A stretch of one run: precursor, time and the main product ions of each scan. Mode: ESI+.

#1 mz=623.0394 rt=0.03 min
strong (>30%): 477.9889 540.0062 623.0320
medium (5-30%): 393.9701 413.9763 415.9724 455.9858 475.9928 541.0082 558.0173

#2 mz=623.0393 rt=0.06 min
strong (>30%): 540.0060 623.0327
medium (5-30%): 393.9679 413.9760 415.9715 455.9861 475.9925 477.9880 541.0123 558.0159

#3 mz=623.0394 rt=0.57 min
strong (>30%): 477.9882 540.0051 623.0312
medium (5-30%): 393.9709 413.9770 415.9710 455.9869 475.9919 541.0063 558.0161

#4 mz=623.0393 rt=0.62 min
strong (>30%): 477.9906 540.0060 623.0325
medium (5-30%): 393.9717 413.9767 415.9701 455.9863 475.9928 541.0082 558.0167

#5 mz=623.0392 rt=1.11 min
strong (>30%): 477.9887 540.0058 558.0173 623.0320
medium (5-30%): 331.9531 393.9705 415.9731 455.9881 475.9942 541.0092

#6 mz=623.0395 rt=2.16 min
strong (>30%): 477.9888 540.0054 623.0317
medium (5-30%): 393.9698 413.9768 415.9699 455.9885 475.9912 541.0060 558.0167

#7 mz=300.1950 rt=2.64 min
strong (>30%): 136.0601
medium (5-30%): 137.0625 148.0375 166.0478 205.9442
weak (<5%): 86.0958 152.0493 156.0925 220.9795 234.9908

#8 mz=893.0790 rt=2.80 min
strong (>30%): 272.0461
medium (5-30%): 273.0487 274.0413
weak (<5%): 629.3906 644.0148 805.6781

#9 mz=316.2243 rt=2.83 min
strong (>30%): 235.0486 251.0435 279.0390
medium (5-30%): 179.0589 195.0540 207.0545 223.0494 236.0509 280.0414 297.0497

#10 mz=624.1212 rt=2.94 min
strong (>30%): 622.0287
medium (5-30%): 540.0054
weak (<5%): 385.0689 475.9932 477.9885 558.0145

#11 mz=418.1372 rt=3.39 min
strong (>30%): 261.1245
medium (5-30%): 260.1185 262.1260 293.1139 418.1310
weak (<5%): 264.1151 276.1119

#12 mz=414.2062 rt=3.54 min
strong (>30%): 262.1192 273.1231
medium (5-30%): 138.0900 200.0668 235.1027 236.1178 255.1107 260.0870 261.1110
weak (<5%): 277.1186

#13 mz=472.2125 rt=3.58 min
strong (>30%): 299.1019 317.1118
medium (5-30%): 138.0895 281.0890 300.1049 318.1144 335.1208
weak (<5%): 124.0739 182.0809 319.1185

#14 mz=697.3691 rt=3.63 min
strong (>30%): 697.3629
weak (<5%): 133.0859 291.9387

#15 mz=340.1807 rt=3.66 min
strong (>30%): 124.0745 337.6638 340.1771
medium (5-30%): 132.0783 144.0788 255.0412 282.1572

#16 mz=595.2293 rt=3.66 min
strong (>30%): 454.1423
medium (5-30%): 291.0779 394.1312 398.1172 399.1031 416.1255 436.1320 455.1455 456.1378 458.1386

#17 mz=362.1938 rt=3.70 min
strong (>30%): 362.1891
medium (5-30%): 133.0860 144.0757 146.0602 177.1098 180.1025 233.0652 359.1727 359.6845 360.1784

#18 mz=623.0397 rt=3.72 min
strong (>30%): 540.0056 558.0169 623.0325
medium (5-30%): 331.9530 393.9701 415.9714 455.9859 475.9929 477.9876 541.0082

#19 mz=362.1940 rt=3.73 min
strong (>30%): 89.0588 180.0991 188.0865 201.1084 247.1218 342.1557 343.1749 359.6738 360.1801

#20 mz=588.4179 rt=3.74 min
strong (>30%): 588.4135
medium (5-30%): 87.0527 120.0792 180.1003 181.1053 227.1034 229.1519 299.1678 358.1658 558.0164

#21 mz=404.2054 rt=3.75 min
strong (>30%): 404.2012
medium (5-30%): 187.0838 274.1182
weak (<5%): 86.0938 89.0608 130.0844 151.0890 347.1633 379.1815 385.1175

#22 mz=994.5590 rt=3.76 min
strong (>30%): 768.3768 994.5522
medium (5-30%): 769.3787 770.3751
weak (<5%): 671.3237

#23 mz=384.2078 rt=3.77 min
strong (>30%): 384.2035
medium (5-30%): 89.0565 110.0695 111.0411 124.0774 163.0544 177.1071 267.1190 277.0968 298.0748

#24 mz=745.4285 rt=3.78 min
strong (>30%): 745.4203
weak (<5%): 89.0552 105.0700 200.7927 729.1191 742.4080

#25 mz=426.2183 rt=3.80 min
strong (>30%): 426.2137
medium (5-30%): 124.0757
weak (<5%): 86.0937 99.0426 180.1040 201.1258 210.0863 234.1213 406.1438 423.7060

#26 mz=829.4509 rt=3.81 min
strong (>30%): 133.0859 211.0989 472.2196 528.1644 644.0016

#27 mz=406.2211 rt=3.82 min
strong (>30%): 406.2166
medium (5-30%): 89.0590 133.0840 177.1099 180.0996 403.7073
weak (<5%): 124.0767 132.0806 202.0842 374.0804

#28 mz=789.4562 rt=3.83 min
strong (>30%): 789.4456
medium (5-30%): 644.0046 785.4060
weak (<5%): 180.1010 325.1135 457.2682 488.2440 671.3336 786.4026 787.4312

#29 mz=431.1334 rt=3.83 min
strong (>30%): 170.0830 274.1216 275.1226
medium (5-30%): 70.0658 86.0947 120.0782 124.0762 171.0834 180.1002 367.1648

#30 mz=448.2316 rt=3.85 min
strong (>30%): 448.2281
medium (5-30%): 317.1567
weak (<5%): 84.0796 87.0422 133.0846 170.0849 185.0930 432.1834 445.2185 445.7280

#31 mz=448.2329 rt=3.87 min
strong (>30%): 448.2266
medium (5-30%): 173.1261 180.0985 283.1693 296.1514
weak (<5%): 221.0768 289.1162 317.1553 327.1708 445.7166

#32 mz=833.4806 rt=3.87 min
strong (>30%): 833.4725
medium (5-30%): 133.0849 211.0958 303.1697 829.4313 830.4214
weak (<5%): 456.8977

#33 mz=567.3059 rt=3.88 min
strong (>30%): 567.2986
medium (5-30%): 89.0579 303.1689 339.1666 564.2936 564.7924 565.2978
weak (<5%): 147.1182 305.1554 340.1707

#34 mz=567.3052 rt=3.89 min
strong (>30%): 567.2997
medium (5-30%): 133.0839 339.1621 564.2894 564.7931
weak (<5%): 129.0522 134.0858 231.1740 246.1458 565.2610

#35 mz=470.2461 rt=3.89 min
strong (>30%): 470.2396
medium (5-30%): 180.0999 299.1053 317.1107 450.1274 467.2293 468.1371
weak (<5%): 303.1733 335.1208 454.1535

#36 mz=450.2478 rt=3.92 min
strong (>30%): 450.2429
medium (5-30%): 89.0608 133.0834 166.0902 221.1391 447.2323 447.7394 448.2303
weak (<5%): 180.1028 317.1581

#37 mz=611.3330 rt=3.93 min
strong (>30%): 133.0839 303.1705 608.3087 608.8155
medium (5-30%): 87.0387 89.0598 175.0946 177.1079 180.1030 301.0714

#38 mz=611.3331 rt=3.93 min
strong (>30%): 611.3253
medium (5-30%): 133.0844 608.3218 608.8160 609.3271
weak (<5%): 177.1090 301.0710 303.1719 304.1740 375.1988

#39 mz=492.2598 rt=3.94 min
strong (>30%): 492.2548
medium (5-30%): 89.0583 120.0781 180.0983 303.1675 489.2599
weak (<5%): 181.1006 288.1282 458.0930 476.0846

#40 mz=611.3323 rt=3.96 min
strong (>30%): 611.3250
medium (5-30%): 89.0581 133.0859 177.1118 454.1470 608.3193 608.8160
weak (<5%): 95.0464 155.0720 609.3120

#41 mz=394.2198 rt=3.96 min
strong (>30%): 180.1003
medium (5-30%): 86.0939 120.0800 124.0736 181.1055 303.1705
weak (<5%): 121.0993 138.0903 269.1325 349.1619

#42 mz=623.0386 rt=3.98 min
strong (>30%): 477.9889 540.0068 558.0162 623.0306
medium (5-30%): 393.9695 413.9746 415.9699 455.9850 475.9929 541.0089

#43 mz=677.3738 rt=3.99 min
strong (>30%): 124.0729 133.0845 303.1663 305.1609 461.1050 526.3087 569.3256 622.0373 674.3531 674.8530

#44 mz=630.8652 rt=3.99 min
strong (>30%): 89.0594 133.0834 155.0683
medium (5-30%): 177.1142 219.1209 261.1340 349.1827 375.2073 393.2138 415.2463

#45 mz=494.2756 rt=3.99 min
strong (>30%): 494.2711
medium (5-30%): 89.0575 122.0628 133.0843 144.0802 180.1009 303.1685 460.1474 492.2553 492.7542

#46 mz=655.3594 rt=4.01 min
strong (>30%): 655.3522
medium (5-30%): 89.0576 133.0846 652.3406 652.8454
weak (<5%): 177.1118 261.1309 303.1724 437.2423 653.3458

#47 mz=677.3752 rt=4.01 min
strong (>30%): 677.3657
medium (5-30%): 89.0573 133.0849 177.1108 287.1530 393.2072 674.3572 674.8634
weak (<5%): 229.1536 666.3676

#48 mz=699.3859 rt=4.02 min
strong (>30%): 699.3774
medium (5-30%): 89.0588 133.0818 177.1146 180.1015 283.1742 688.3974 696.3734 696.8835 697.3651

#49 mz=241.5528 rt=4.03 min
strong (>30%): 94.0513 166.0633 167.0718
medium (5-30%): 67.0409 95.0568 140.0578 157.0064 168.0766 183.0650 231.0350

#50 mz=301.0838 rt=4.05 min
strong (>30%): 124.0378
medium (5-30%): 78.0341 106.0264 125.0367 180.1006

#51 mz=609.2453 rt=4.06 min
strong (>30%): 343.1641 454.1438
medium (5-30%): 180.1002 344.1671 436.1335 440.1288 455.1429 456.1384 466.2307 607.3129

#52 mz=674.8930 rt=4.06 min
strong (>30%): 89.0586 133.0838 177.1111
medium (5-30%): 131.0689 221.1361 239.1467 243.1230 303.1693 327.2018 415.2504

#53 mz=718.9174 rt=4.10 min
strong (>30%): 89.0572 133.0846 177.1108
medium (5-30%): 134.0889 155.0696 175.0957 287.1470 327.1965 415.2539 437.2364

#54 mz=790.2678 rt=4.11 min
strong (>30%): 635.1669 636.1672 787.4277 787.9338
medium (5-30%): 621.1533 637.1635 653.1661 758.2302 759.2411 788.4349

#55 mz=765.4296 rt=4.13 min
strong (>30%): 133.0841 177.1095 754.4224 762.3929 762.9091 763.4182
medium (5-30%): 89.0588 283.1669 481.2552 754.9235

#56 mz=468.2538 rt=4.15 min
strong (>30%): 344.1719
medium (5-30%): 110.0715 180.1009 285.1579 343.1648 345.1749
weak (<5%): 121.0884 271.1459 283.1466 346.1789

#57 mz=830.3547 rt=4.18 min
strong (>30%): 180.1007 303.1684
medium (5-30%): 89.0626 133.0856 304.1716 528.1789 529.1932
weak (<5%): 177.1089 403.0976 830.3448

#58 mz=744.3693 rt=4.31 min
strong (>30%): 180.1006 303.1690
medium (5-30%): 181.1038 304.1725 317.1124 442.1970
weak (<5%): 124.0737 305.1755 318.1162 443.2005

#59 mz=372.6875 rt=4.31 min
strong (>30%): 180.1004 299.1011 317.1122
medium (5-30%): 124.0741 138.0901 181.1039 300.1061 303.1682 318.1151
weak (<5%): 281.0929

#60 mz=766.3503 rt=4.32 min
strong (>30%): 464.1795
medium (5-30%): 180.0999 303.1671 317.1088 325.1494 339.0893 465.1807
weak (<5%): 304.1745 340.0894 565.0959

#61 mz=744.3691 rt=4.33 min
strong (>30%): 180.1007 303.1695
medium (5-30%): 181.1043 304.1730 317.1124 442.1963
weak (<5%): 124.0748 318.1155 443.1976 607.2761

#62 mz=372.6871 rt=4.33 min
strong (>30%): 180.1003 299.1007 317.1133
medium (5-30%): 124.0740 138.0895 181.1029 281.0895 300.1055 303.1727 318.1117

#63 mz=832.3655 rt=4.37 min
strong (>30%): 180.1004 303.1692
medium (5-30%): 181.1038 304.1731 403.0938 528.1787 529.1824
weak (<5%): 305.1771 391.0912 530.1982

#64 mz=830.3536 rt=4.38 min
strong (>30%): 180.1006 303.1689
medium (5-30%): 181.1037 304.1731 403.0986 528.1790 529.1824
weak (<5%): 124.0732 404.1009 530.1859

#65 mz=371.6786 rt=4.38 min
strong (>30%): 124.0740 138.0906 180.0994 299.1026 317.1127
medium (5-30%): 181.1028 300.1078 303.1667 318.1151 355.2658

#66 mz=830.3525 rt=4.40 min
strong (>30%): 180.1007 303.1689
medium (5-30%): 181.1028 304.1726 403.0962 528.1809 529.1817
weak (<5%): 305.1783 391.0951 404.0952

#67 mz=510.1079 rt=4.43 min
strong (>30%): 234.0451 249.0560
medium (5-30%): 94.0508 180.0979 184.0867 185.0928 251.0492 259.1107 260.1162 261.1211

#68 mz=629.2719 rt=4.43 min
strong (>30%): 343.1629 381.1129 399.1241 506.1945 629.2664
medium (5-30%): 180.1028 505.1849 507.2023 524.2015 591.3143

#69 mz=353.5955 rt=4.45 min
strong (>30%): 106.0272 124.0385
medium (5-30%): 125.0419 183.0802 209.0784 233.1278 295.1484 351.1839

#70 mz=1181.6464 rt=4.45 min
strong (>30%): 591.3184 592.3203
medium (5-30%): 593.3235
weak (<5%): 635.2914 766.3470 1151.5880

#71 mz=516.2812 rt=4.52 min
strong (>30%): 516.2747
medium (5-30%): 396.3221 397.3289
weak (<5%): 98.0945 166.0870 180.0995 301.1557 418.3027 436.3184 514.2872

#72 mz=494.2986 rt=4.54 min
strong (>30%): 396.3246 414.3367 415.3389
medium (5-30%): 397.3297
weak (<5%): 130.0633 180.1021 301.1551 398.3246 398.3528 416.3388

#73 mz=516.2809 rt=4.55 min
strong (>30%): 396.3235 516.2747
medium (5-30%): 397.3366
weak (<5%): 124.0763 126.0888 137.0590 227.0609 301.1522 319.0530 343.1645

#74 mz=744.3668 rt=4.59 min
strong (>30%): 180.0990 301.1538 303.1664 317.1132
medium (5-30%): 213.1036 302.1578 304.1716 442.1963 494.1857 618.2648

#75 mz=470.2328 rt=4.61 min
strong (>30%): 345.1433 347.1032
medium (5-30%): 180.0997 346.1463 348.1076
weak (<5%): 108.0424 166.0815 180.0471 317.1507 347.1512

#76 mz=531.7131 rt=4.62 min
strong (>30%): 180.1011 303.1692
medium (5-30%): 84.0809 124.0744 207.0865 299.1445 325.1546 357.1823 512.3524 513.3484

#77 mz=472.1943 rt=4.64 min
strong (>30%): 345.1440 347.1046
medium (5-30%): 164.0696 180.0478 180.1000 346.1457 348.1070 349.1035
weak (<5%): 108.0420 329.0899

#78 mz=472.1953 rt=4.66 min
strong (>30%): 347.1053
medium (5-30%): 108.0429 164.0668 166.0867 180.0459 329.0953 345.1465 348.1099 349.1038
weak (<5%): 346.1436

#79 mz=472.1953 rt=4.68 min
strong (>30%): 347.1043
medium (5-30%): 95.0830 124.0735 164.0720 180.0454 329.0985 345.1462 346.1440 348.1100 349.1027

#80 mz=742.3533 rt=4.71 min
strong (>30%): 494.1917 742.3466
medium (5-30%): 273.1569 301.1537 452.1833 495.2006 496.2000 617.2590 618.2726 724.3349

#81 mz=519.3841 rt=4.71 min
strong (>30%): 519.3792
medium (5-30%): 95.0819 130.0840 147.1102 180.0987 227.1500 309.2522 310.2615 337.2534 517.3666

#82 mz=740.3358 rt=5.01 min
strong (>30%): 450.1638 452.1820 543.2214 740.3279
medium (5-30%): 273.1578 303.1722 327.0946 328.1042 615.2471 616.2491

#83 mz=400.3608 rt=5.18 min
strong (>30%): 398.3410 400.3561
weak (<5%): 86.1022 98.0940 130.0848 133.0486

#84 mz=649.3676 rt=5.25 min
strong (>30%): 234.1107 359.1972
medium (5-30%): 192.0999 218.1243 235.1128 236.1272 315.1719 343.1680 381.1725 596.2960

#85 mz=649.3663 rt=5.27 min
strong (>30%): 234.1114
medium (5-30%): 192.1025 218.1179 235.1147 236.1313 315.1714 343.1678 359.1951 360.1986 381.1819

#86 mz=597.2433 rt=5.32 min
strong (>30%): 597.2368
medium (5-30%): 488.1796 535.2299
weak (<5%): 440.2206 444.1959 470.1769 489.1859 490.1924 536.2375 595.2184

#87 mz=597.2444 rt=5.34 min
strong (>30%): 488.1831 535.2373 536.2352 595.2231
medium (5-30%): 123.0438 257.1394 293.1386 426.1893 497.2331 527.1686

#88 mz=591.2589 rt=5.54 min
strong (>30%): 308.1445 438.2076
medium (5-30%): 292.0781 294.1237 295.1325 343.1613 404.1343 420.1936 422.1496 439.2101

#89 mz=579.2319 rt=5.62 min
strong (>30%): 579.2282
medium (5-30%): 193.0814 213.1927 289.1356 311.1487 465.2248

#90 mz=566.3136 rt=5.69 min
strong (>30%): 566.3086
medium (5-30%): 505.2031 507.2227 530.2880 548.3032 549.3016
weak (<5%): 564.2566

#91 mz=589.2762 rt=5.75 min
strong (>30%): 180.1012 303.1700
medium (5-30%): 164.0724 304.1700 343.1675 344.1728 413.2702 435.2513 454.2348 468.2463

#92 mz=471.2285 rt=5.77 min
strong (>30%): 435.2472
medium (5-30%): 123.0398 413.2647 414.2704 429.2304 436.2533 437.2487 447.2456 465.2561 469.2884

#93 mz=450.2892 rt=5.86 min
strong (>30%): 232.1324 250.1427
medium (5-30%): 233.1334 251.1477
weak (<5%): 93.0690 215.1775 227.1806 355.2565 357.2848 429.2970

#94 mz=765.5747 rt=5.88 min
strong (>30%): 355.2608 357.2773 373.2729
medium (5-30%): 337.2525 339.2681 356.2649 358.2810 374.2786 375.2870 391.2836

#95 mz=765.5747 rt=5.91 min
strong (>30%): 357.2766
medium (5-30%): 303.1340 328.2423 339.2628 355.2596 356.2671 358.2805 373.2716 374.2757 391.2799

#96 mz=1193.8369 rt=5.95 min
strong (>30%): 413.2660 803.5439 804.5474
medium (5-30%): 414.2694 805.5512
weak (<5%): 415.2731 605.3979 605.8995 806.5538

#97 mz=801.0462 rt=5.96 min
strong (>30%): 413.2659
medium (5-30%): 391.2839 414.2692 605.3953 605.8967
weak (<5%): 392.2868 408.3097 415.2715 606.3984

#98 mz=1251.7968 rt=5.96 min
strong (>30%): 471.2238 861.5018
medium (5-30%): 472.2275 473.2219 474.2242 825.5268 826.5293 862.5081 863.5067 864.5069

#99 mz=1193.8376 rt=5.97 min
strong (>30%): 413.2655 803.5442 804.5468
medium (5-30%): 414.2686 805.5555
weak (<5%): 415.2718

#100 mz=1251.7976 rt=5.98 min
strong (>30%): 471.2217 473.2206 825.5276 861.4990 862.5131
medium (5-30%): 472.2330 474.2222 826.5292 863.5148 864.5091

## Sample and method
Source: Homo sapiens
Mass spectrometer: maXis
Material: feces
Clinical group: ulcerative colitis
Title: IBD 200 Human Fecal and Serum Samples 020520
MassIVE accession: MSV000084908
